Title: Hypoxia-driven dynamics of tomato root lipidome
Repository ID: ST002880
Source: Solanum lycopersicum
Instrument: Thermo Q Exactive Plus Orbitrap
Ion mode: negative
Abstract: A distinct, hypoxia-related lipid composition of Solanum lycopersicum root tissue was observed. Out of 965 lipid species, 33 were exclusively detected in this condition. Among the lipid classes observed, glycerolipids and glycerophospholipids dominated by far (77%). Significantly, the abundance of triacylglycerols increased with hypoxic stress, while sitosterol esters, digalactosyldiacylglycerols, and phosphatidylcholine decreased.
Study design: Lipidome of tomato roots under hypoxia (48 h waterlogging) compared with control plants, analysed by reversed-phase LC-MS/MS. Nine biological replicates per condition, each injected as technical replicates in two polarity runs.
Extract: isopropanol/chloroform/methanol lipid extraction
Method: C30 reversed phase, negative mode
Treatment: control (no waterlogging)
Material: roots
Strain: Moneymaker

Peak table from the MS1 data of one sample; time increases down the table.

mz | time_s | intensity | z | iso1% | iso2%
394.8874 | 179 | 2.8e5 | 3 | 48 | -
390.2862 | 179 | 2.7e5 | - | - | -
330.0002 | 179 | 2.5e5 | 1 | 33 | -
134.0056 | 179 | 2.1e5 | - | - | -
562.1667 | 179 | 1.8e5 | - | - | -
390.0201 | 179 | 1.5e5 | - | - | -
297.1861 | 179 | 1.4e5 | - | - | -
158.9676 | 179 | 1.4e5 | - | - | -
116.8860 | 179 | 1.2e5 | - | - | -
463.1635 | 179 | 1.1e5 | - | - | -
518.2372 | 179 | 9.8e4 | - | - | -
661.2683 | 179 | 9.3e4 | - | - | -
506.9902 | 179 | 9.1e4 | - | - | -
541.9802 | 181 | 2.1e5 | 1 | 35 | -
613.2678 | 181 | 2.0e5 | 1 | 43 | -
165.9076 | 181 | 2.0e5 | - | - | -
345.2007 | 181 | 1.6e5 | - | - | -
144.9162 | 181 | 1.6e5 | - | - | -
249.9781 | 181 | 1.4e5 | - | - | -
146.9302 | 181 | 1.4e5 | - | - | -
491.2743 | 181 | 1.3e5 | - | - | -
651.2555 | 181 | 1.3e5 | - | - | -
206.9721 | 181 | 1.1e5 | - | - | -
667.0631 | 181 | 1.1e5 | - | - | -
595.3213 | 181 | 1.1e5 | - | - | -
647.2734 | 181 | 1.1e5 | - | - | -
638.9944 | 181 | 1.1e5 | - | - | -
432.2968 | 181 | 9.7e4 | - | - | -
165.0283 | 181 | 9.5e4 | - | - | -
504.0454 | 181 | 9.3e4 | - | - | -
527.3283 | 181 | 8.7e4 | - | - | -
458.2738 | 181 | 8.3e4 | - | - | -
318.1362 | 181 | 8.0e4 | - | - | -
162.0246 | 182 | 6.9e5 | - | - | -
130.9277 | 182 | 6.5e5 | - | - | -
339.0381 | 182 | 5.0e5 | 1 | 22 | -
634.2565 | 182 | 4.4e5 | - | - | -
441.2583 | 182 | 3.7e5 | 1 | 39 | -
494.2930 | 182 | 3.5e5 | - | - | -
591.2903 | 182 | 3.0e5 | 1 | 37 | -
539.2951 | 182 | 2.0e5 | 1 | 38 | -
454.2564 | 182 | 1.9e5 | - | - | -
386.1259 | 182 | 1.8e5 | - | - | -
506.1399 | 182 | 1.7e5 | - | - | -
517.2531 | 182 | 1.7e5 | - | - | -
507.3055 | 182 | 1.7e5 | - | - | -
513.0440 | 182 | 1.6e5 | - | - | -
163.0283 | 182 | 1.6e5 | - | - | -
497.2892 | 182 | 1.6e5 | - | - | -
431.2375 | 182 | 1.4e5 | - | - | -
513.3326 | 182 | 1.3e5 | - | - | -
577.3472 | 182 | 1.3e5 | - | - | -
479.2740 | 182 | 1.1e5 | - | - | -
169.9697 | 182 | 1.1e5 | - | - | -
341.0539 | 182 | 1.1e5 | - | - | -
543.2691 | 182 | 1.0e5 | - | - | -
647.0747 | 182 | 8.6e4 | - | - | -
244.8485 | 182 | 8.0e4 | - | - | -
166.9776 | 184 | 5.0e5 | 1 | 13 | 60
461.0034 | 184 | 4.5e5 | 1 | 24 | 17
488.2460 | 184 | 3.5e5 | 1 | 14 | -
101.9400 | 184 | 3.5e5 | - | - | -
148.9177 | 184 | 3.2e5 | - | - | -
115.9594 | 184 | 2.4e5 | - | - | -
391.2704 | 184 | 2.4e5 | - | - | -
190.9205 | 184 | 2.1e5 | - | - | -
546.2879 | 184 | 2.1e5 | - | - | -
166.0471 | 184 | 2.0e5 | - | - | -
566.3463 | 184 | 1.6e5 | - | - | -
608.1721 | 184 | 1.6e5 | - | - | -
144.9784 | 184 | 1.5e5 | - | - | -
699.3814 | 184 | 1.3e5 | - | - | -
298.9778 | 184 | 1.3e5 | - | - | -
194.0352 | 184 | 1.3e5 | - | - | -
116.9678 | 184 | 1.2e5 | - | - | -
187.9259 | 184 | 1.2e5 | - | - | -
132.9719 | 184 | 8.2e4 | - | - | -
342.2653 | 184 | 7.9e4 | - | - | -
299.2593 | 186 | 5.0e5 | 1 | 19 | -
144.9166 | 186 | 1.5e5 | - | - | -
453.2532 | 187 | 6.2e5 | - | - | -
365.2697 | 187 | 1.1e5 | - | - | -
807.4022 | 187 | 1.0e5 | 1 | 66 | -
486.0438 | 189 | 1.2e5 | - | - | -
158.9808 | 190 | 1.2e5 | - | - | -
381.2319 | 192 | 5.0e5 | 1 | 26 | -
503.3381 | 192 | 1.2e5 | - | - | -
112.9801 | 192 | 1.1e5 | - | - | -
112.9881 | 192 | 8.7e4 | - | - | -
516.2133 | 192 | 8.3e4 | - | - | -
115.8795 | 194 | 2.0e5 | - | - | -
470.2239 | 194 | 1.6e5 | - | - | -
158.9106 | 194 | 1.2e5 | - | - | -
165.9104 | 194 | 1.1e5 | - | - | -
500.1512 | 194 | 8.9e4 | - | - | -
428.1296 | 197 | 9.7e4 | - | - | -
517.2960 | 197 | 9.1e4 | - | - | -
466.2532 | 197 | 8.6e4 | - | - | -
299.2017 | 198 | 4.1e5 | - | - | -
370.1089 | 198 | 1.7e5 | - | - | -
503.2659 | 198 | 1.6e5 | - | - | -
325.1115 | 198 | 1.3e5 | - | - | -
655.4371 | 198 | 1.3e5 | - | - | -
116.9238 | 198 | 1.2e5 | - | - | -
436.2682 | 198 | 8.5e4 | - | - | -
489.2781 | 198 | 8.4e4 | - | - | -
447.1323 | 198 | 8.0e4 | - | - | -
115.9151 | 200 | 2.1e5 | - | - | -
572.3844 | 200 | 1.9e5 | - | - | -
653.2727 | 200 | 1.4e5 | 1 | 50 | -
144.9279 | 200 | 1.4e5 | - | - | -
607.2824 | 200 | 1.2e5 | 1 | 43 | -
664.2046 | 200 | 7.9e4 | - | - | -
100.9245 | 202 | 5.7e5 | - | - | -
399.1269 | 202 | 5.1e5 | 1 | 25 | -
439.2855 | 202 | 3.5e5 | 1 | 27 | -
158.9676 | 202 | 1.4e5 | - | - | -
519.3119 | 202 | 1.4e5 | 1 | 39 | -
159.0390 | 202 | 1.3e5 | - | - | -
482.2580 | 202 | 1.2e5 | - | - | -
115.9249 | 202 | 1.0e5 | - | - | -
656.4405 | 202 | 9.2e4 | - | - | -
101.9323 | 203 | 8.6e5 | - | - | -
515.2106 | 203 | 2.4e5 | - | - | -
300.2052 | 203 | 9.7e4 | - | - | -
469.2209 | 205 | 4.0e5 | - | - | -
473.2828 | 205 | 1.6e5 | - | - | -
358.1093 | 205 | 7.8e4 | - | - | -
425.2582 | 206 | 5.1e5 | 1 | 23 | -
494.1865 | 206 | 1.9e5 | - | - | -
257.2123 | 206 | 1.5e5 | - | - | -
217.8535 | 206 | 1.2e5 | - | - | -
647.2257 | 206 | 1.1e5 | - | - | -
373.1957 | 206 | 1.1e5 | - | - | -
557.3365 | 206 | 9.9e4 | - | - | -
558.2877 | 206 | 9.0e4 | - | - | -
484.3317 | 208 | 3.6e5 | - | - | -
535.1733 | 208 | 1.7e5 | 1 | 40 | -
478.2940 | 208 | 8.6e4 | - | - | -
469.2531 | 210 | 7.6e5 | 1 | 35 | -
550.2271 | 210 | 1.1e5 | - | - | -
822.4208 | 210 | 1.1e5 | - | - | -
100.9245 | 211 | 5.5e5 | - | - | -
545.2844 | 211 | 5.1e5 | 1 | 36 | -
372.1755 | 211 | 9.4e4 | - | - | -
368.2807 | 213 | 4.8e5 | 1 | 31 | -
469.2838 | 213 | 3.2e5 | - | - | -
591.2903 | 213 | 2.6e5 | 1 | 39 | -
445.2532 | 213 | 1.1e5 | - | - | -
534.2146 | 213 | 9.0e4 | - | - | -
163.8964 | 213 | 8.3e4 | - | - | -
219.1637 | 214 | 3.2e5 | - | - | -
821.4179 | 214 | 2.9e5 | - | - | -
635.3891 | 214 | 1.2e5 | 1 | 51 | -
524.2994 | 214 | 8.6e4 | - | - | -
554.3465 | 216 | 8.5e5 | - | - | -
219.2784 | 216 | 2.1e5 | - | - | -
219.0676 | 216 | 2.1e5 | - | - | -
537.3281 | 216 | 1.2e5 | - | - | -
170.8323 | 216 | 1.0e5 | - | - | -
661.2683 | 216 | 9.1e4 | - | - | -
557.3588 | 216 | 8.6e4 | - | - | -
588.2728 | 216 | 8.6e4 | - | - | -
357.2008 | 216 | 7.8e4 | - | - | -
134.0053 | 218 | 4.9e5 | - | - | -
371.1721 | 218 | 3.3e5 | - | - | -
435.2424 | 218 | 3.1e5 | 1 | 20 | -
417.8759 | 218 | 2.5e5 | - | - | -
391.2064 | 218 | 2.4e5 | 1 | 24 | -
570.2686 | 218 | 2.3e5 | - | - | -
557.2845 | 218 | 2.1e5 | - | - | -
257.9085 | 218 | 1.5e5 | - | - | -
531.2328 | 218 | 1.0e5 | - | - | -
629.4432 | 218 | 8.5e4 | - | - | -
154.9732 | 218 | 8.5e4 | - | - | -
199.8504 | 219 | 8.5e5 | - | - | -
504.1675 | 219 | 5.5e5 | 1 | 26 | -
755.4314 | 219 | 1.9e5 | 1 | 53 | -
513.3103 | 219 | 1.7e5 | 1 | 34 | -
144.9164 | 219 | 1.3e5 | - | - | -
418.8764 | 219 | 1.2e5 | - | - | -
520.1559 | 219 | 1.1e5 | - | - | -
197.8559 | 219 | 1.0e5 | - | - | -
301.9042 | 219 | 9.7e4 | - | - | -
401.8808 | 219 | 9.3e4 | - | - | -
129.9351 | 219 | 8.6e4 | - | - | -
116.8869 | 219 | 8.3e4 | - | - | -
650.2194 | 219 | 8.3e4 | - | - | -
469.0070 | 219 | 8.2e4 | - | - | -
459.2692 | 219 | 7.9e4 | - | - | -
555.3499 | 221 | 2.0e5 | 1 | 33 | -
234.1578 | 221 | 1.7e5 | - | - | -
163.9209 | 221 | 8.8e4 | - | - | -
131.0602 | 223 | 7.5e5 | 1 | 10 | -
134.8934 | 223 | 7.2e5 | - | - | -
115.9149 | 223 | 2.0e5 | - | - | -
230.9864 | 223 | 1.1e5 | - | - | -
144.9162 | 224 | 1.4e5 | - | - | -
130.9277 | 227 | 4.5e5 | - | - | -
116.9237 | 227 | 1.4e5 | - | - | -
158.9677 | 227 | 1.1e5 | - | - | -
421.2322 | 229 | 8.7e4 | - | - | -
158.9820 | 229 | 8.1e4 | - | - | -
466.2939 | 231 | 6.2e5 | 1 | 26 | -
459.1938 | 231 | 2.4e5 | 1 | 26 | -
602.2199 | 231 | 1.1e5 | 1 | 31 | -
347.1965 | 232 | 1.6e5 | - | - | -
505.1840 | 232 | 1.6e5 | 1 | 45 | -
130.9277 | 234 | 4.4e5 | - | - | -
304.8987 | 234 | 1.9e5 | - | - | -
446.1404 | 235 | 1.9e5 | - | - | -
301.2175 | 235 | 1.5e5 | - | - | -
531.3053 | 237 | 3.3e5 | - | - | -
115.9154 | 237 | 1.8e5 | - | - | -
491.2741 | 238 | 1.2e5 | 1 | 45 | -
144.9281 | 240 | 1.2e5 | - | - | -
384.1247 | 240 | 9.3e4 | - | - | -
130.9277 | 242 | 4.1e5 | - | - | -
532.3088 | 242 | 1.2e5 | - | - | -
473.2697 | 243 | 1.1e5 | 1 | 44 | -
116.9238 | 245 | 1.3e5 | - | - | -
144.9167 | 248 | 1.2e5 | - | - | -
134.8934 | 250 | 5.6e5 | - | - | -
591.3631 | 250 | 1.0e5 | - | - | -
777.3605 | 250 | 8.7e4 | - | - | -
401.1428 | 250 | 7.9e4 | - | - | -
835.4335 | 251 | 3.2e5 | 1 | 49 | 18
617.3786 | 253 | 1.8e5 | 1 | 46 | -
434.1831 | 255 | 8.1e4 | - | - | -
373.1052 | 256 | 1.3e5 | - | - | -
144.8668 | 258 | 9.9e4 | - | - | -
422.1405 | 259 | 4.2e5 | 1 | 28 | -
277.2174 | 259 | 8.4e4 | - | - | -
377.1427 | 261 | 2.9e5 | - | - | -
116.9311 | 261 | 9.9e4 | - | - | -
271.2281 | 262 | 6.6e5 | 1 | 16 | -
158.9812 | 262 | 1.6e5 | - | - | -
344.2808 | 262 | 1.3e5 | - | - | -
116.9233 | 262 | 1.2e5 | - | - | -
453.2260 | 264 | 3.2e5 | 1 | 40 | -
163.1117 | 264 | 2.3e5 | - | - | -
513.2760 | 264 | 9.5e4 | - | - | -
130.9277 | 266 | 4.9e5 | - | - | -
371.2161 | 266 | 1.3e5 | - | - | -
749.4723 | 266 | 1.1e5 | - | - | -
112.9446 | 266 | 1.0e5 | - | - | -
810.3287 | 266 | 8.4e4 | - | - | -
581.2639 | 267 | 1.8e5 | 1 | 47 | -
509.1570 | 267 | 1.8e5 | 1 | 53 | -
409.2603 | 267 | 1.0e5 | - | - | -
115.9151 | 269 | 2.1e5 | - | - | -
423.2908 | 269 | 1.5e5 | - | - | -
627.2533 | 269 | 1.2e5 | 1 | 45 | -
599.2953 | 269 | 1.1e5 | - | - | -
554.1548 | 269 | 9.0e4 | - | - | -
171.1017 | 269 | 9.0e4 | - | - | -
100.9245 | 270 | 5.9e5 | - | - | -
115.8787 | 270 | 2.0e5 | - | - | -
163.0283 | 270 | 1.4e5 | - | - | -
164.0358 | 270 | 1.2e5 | - | - | -
112.9801 | 270 | 1.1e5 | - | - | -
409.2037 | 270 | 1.1e5 | - | - | -
664.1870 | 270 | 9.2e4 | - | - | -
365.2368 | 270 | 8.8e4 | - | - | -
397.2750 | 272 | 8.3e5 | 1 | 23 | -
144.8653 | 272 | 1.1e5 | - | - | -
454.1456 | 272 | 1.1e5 | - | - | -
307.1725 | 272 | 8.1e4 | - | - | -
130.9277 | 274 | 4.6e5 | - | - | -
158.9676 | 274 | 1.5e5 | - | - | -
471.3805 | 274 | 1.4e5 | - | - | -
144.9166 | 274 | 1.3e5 | - | - | -
618.1967 | 274 | 1.1e5 | 1 | 42 | -
659.2256 | 275 | 5.0e5 | 1 | 59 | -
112.9878 | 275 | 1.2e5 | - | - | -
421.2321 | 275 | 9.7e4 | - | - | -
486.1019 | 275 | 8.7e4 | - | - | -
647.3140 | 277 | 8.2e5 | 1 | 45 | 8
737.3970 | 277 | 3.6e5 | 1 | 37 | 10
328.1350 | 277 | 1.5e5 | - | - | -
536.3202 | 277 | 1.2e5 | - | - | -
373.1878 | 277 | 1.1e5 | - | - | -
519.3112 | 277 | 1.0e5 | 1 | 44 | -
633.2462 | 277 | 9.5e4 | 1 | 32 | -
356.1299 | 277 | 8.6e4 | - | - | -
383.2594 | 277 | 8.1e4 | - | - | -
273.2074 | 277 | 7.8e4 | - | - | -
116.9218 | 278 | 9.9e4 | - | - | -
370.1305 | 280 | 2.3e5 | - | - | -
337.2176 | 280 | 1.4e5 | - | - | -
227.2012 | 280 | 8.9e4 | - | - | -
148.9379 | 282 | 1.4e5 | - | - | -
596.9351 | 282 | 1.0e5 | - | - | -
661.2282 | 282 | 1.0e5 | - | - | -
484.9544 | 282 | 9.6e4 | - | - | -
482.9574 | 282 | 9.1e4 | - | - | -
517.2957 | 282 | 8.7e4 | - | - | -
158.9814 | 283 | 1.5e5 | - | - | -
116.9230 | 283 | 1.1e5 | - | - | -
130.9277 | 286 | 5.0e5 | - | - | -
473.2301 | 286 | 1.7e5 | 1 | 45 | -
446.1403 | 286 | 1.7e5 | 1 | 39 | -
144.9164 | 286 | 1.3e5 | - | - | -
473.2096 | 288 | 2.2e5 | 1 | 30 | -
519.1988 | 288 | 1.8e5 | 1 | 45 | -
115.9608 | 288 | 1.7e5 | - | - | -
421.3079 | 288 | 1.4e5 | - | - | -
144.9281 | 288 | 1.3e5 | - | - | -
144.9802 | 288 | 9.6e4 | - | - | -
911.5094 | 288 | 8.5e4 | - | - | -
405.2220 | 290 | 2.2e5 | 1 | 27 | -
158.9674 | 290 | 1.5e5 | - | - | -
613.2356 | 290 | 1.3e5 | - | - | -
370.2964 | 291 | 2.6e5 | 1 | 31 | -
849.4497 | 291 | 1.5e5 | 1 | 61 | -
423.2480 | 291 | 8.7e4 | - | - | -
472.1985 | 293 | 3.0e5 | - | - | -
598.9320 | 293 | 9.0e4 | - | - | -
484.2732 | 293 | 8.2e4 | - | - | -
437.2704 | 294 | 1.9e5 | 1 | 20 | -
518.2038 | 294 | 1.5e5 | - | - | -
562.9738 | 294 | 1.1e5 | - | - | -
481.2842 | 296 | 6.8e5 | 1 | 24 | -
158.9811 | 296 | 1.5e5 | - | - | -
568.3619 | 296 | 1.3e5 | 1 | 39 | -
112.9451 | 296 | 1.1e5 | - | - | -
564.9709 | 298 | 1.0e5 | - | - | -
307.2282 | 299 | 1.1e5 | - | - | -
581.3057 | 299 | 8.7e4 | - | - | -
535.3002 | 301 | 4.4e5 | 1 | 40 | -
382.1457 | 301 | 9.5e4 | - | - | -
669.1748 | 302 | 1.1e5 | - | - | -
487.2890 | 306 | 5.5e5 | 1 | 23 | -
533.2788 | 306 | 1.8e5 | 1 | 37 | -
176.9124 | 306 | 8.9e4 | - | - | -
196.9212 | 307 | 1.7e5 | - | - | -
480.3096 | 307 | 1.6e5 | - | - | -
285.2437 | 309 | 2.1e5 | - | - | -
130.9277 | 310 | 5.1e5 | - | - | -
115.8789 | 310 | 2.4e5 | - | - | -
200.8510 | 310 | 2.2e5 | - | - | -
100.9245 | 312 | 6.3e5 | - | - | -
201.8584 | 312 | 4.5e5 | - | - | -
256.9064 | 312 | 4.1e5 | - | - | -
115.9595 | 312 | 2.2e5 | - | - | -
354.1447 | 312 | 1.4e5 | - | - | -
134.9206 | 314 | 3.3e5 | - | - | -
437.2581 | 314 | 2.6e5 | 1 | 25 | -
239.0595 | 314 | 1.9e5 | - | - | -
158.9809 | 314 | 1.9e5 | - | - | -
119.9230 | 314 | 1.8e5 | - | - | -
144.9280 | 314 | 1.3e5 | - | - | -
165.9850 | 314 | 1.2e5 | - | - | -
299.2229 | 314 | 1.2e5 | - | - | -
112.9894 | 314 | 1.1e5 | - | - | -
166.0467 | 314 | 1.1e5 | - | - | -
202.8568 | 314 | 9.6e4 | - | - | -
424.9842 | 314 | 8.9e4 | - | - | -
253.2173 | 315 | 2.4e5 | - | - | -
639.1815 | 315 | 8.0e4 | - | - | -
581.1405 | 318 | 3.3e5 | 1 | 42 | 33
158.9081 | 318 | 1.6e5 | - | - | -
165.9080 | 318 | 1.1e5 | - | - | -
134.0058 | 318 | 9.6e4 | - | - | -
659.4319 | 318 | 9.6e4 | - | - | -
779.4072 | 320 | 3.2e5 | 1 | 39 | -
165.9705 | 320 | 1.5e5 | - | - | -
134.9265 | 320 | 1.5e5 | - | - | -
165.9854 | 320 | 1.3e5 | - | - | -
144.9295 | 320 | 1.1e5 | - | - | -
386.2355 | 320 | 9.7e4 | - | - | -
114.9327 | 322 | 8.0e5 | - | - | -
259.9007 | 322 | 7.3e5 | 1 | 8 | -
166.9776 | 322 | 3.8e5 | - | - | -
158.9681 | 322 | 2.9e5 | - | - | -
115.9152 | 322 | 2.6e5 | - | - | -
893.3850 | 322 | 2.3e5 | 1 | 58 | -
198.8638 | 322 | 2.3e5 | - | - | -
280.2364 | 322 | 1.4e5 | - | - | -
144.8664 | 322 | 1.2e5 | - | - | -
116.8866 | 322 | 9.7e4 | - | - | -
116.9222 | 322 | 9.2e4 | - | - | -
610.9506 | 322 | 8.0e4 | - | - | -
150.0008 | 323 | 8.8e5 | 1 | 9 | 7
260.8990 | 323 | 2.3e5 | - | - | -
538.1335 | 323 | 2.0e5 | 1 | 37 | -
865.5046 | 323 | 1.6e5 | 1 | 46 | -
144.9164 | 323 | 1.5e5 | - | - | -
135.8936 | 323 | 1.2e5 | - | - | -
112.9804 | 323 | 1.2e5 | - | - | -
475.2855 | 325 | 3.5e5 | 1 | 25 | -
715.4367 | 325 | 1.3e5 | - | - | -
496.9730 | 325 | 9.6e4 | - | - | -
115.9608 | 326 | 1.7e5 | - | - | -
503.3167 | 328 | 9.9e4 | - | - | -
655.2132 | 328 | 9.3e4 | 1 | 47 | -
159.0389 | 330 | 1.8e5 | - | - | -
521.2909 | 330 | 1.7e5 | 1 | 35 | -
428.1874 | 330 | 1.1e5 | - | - | -
340.8596 | 330 | 1.1e5 | - | - | -
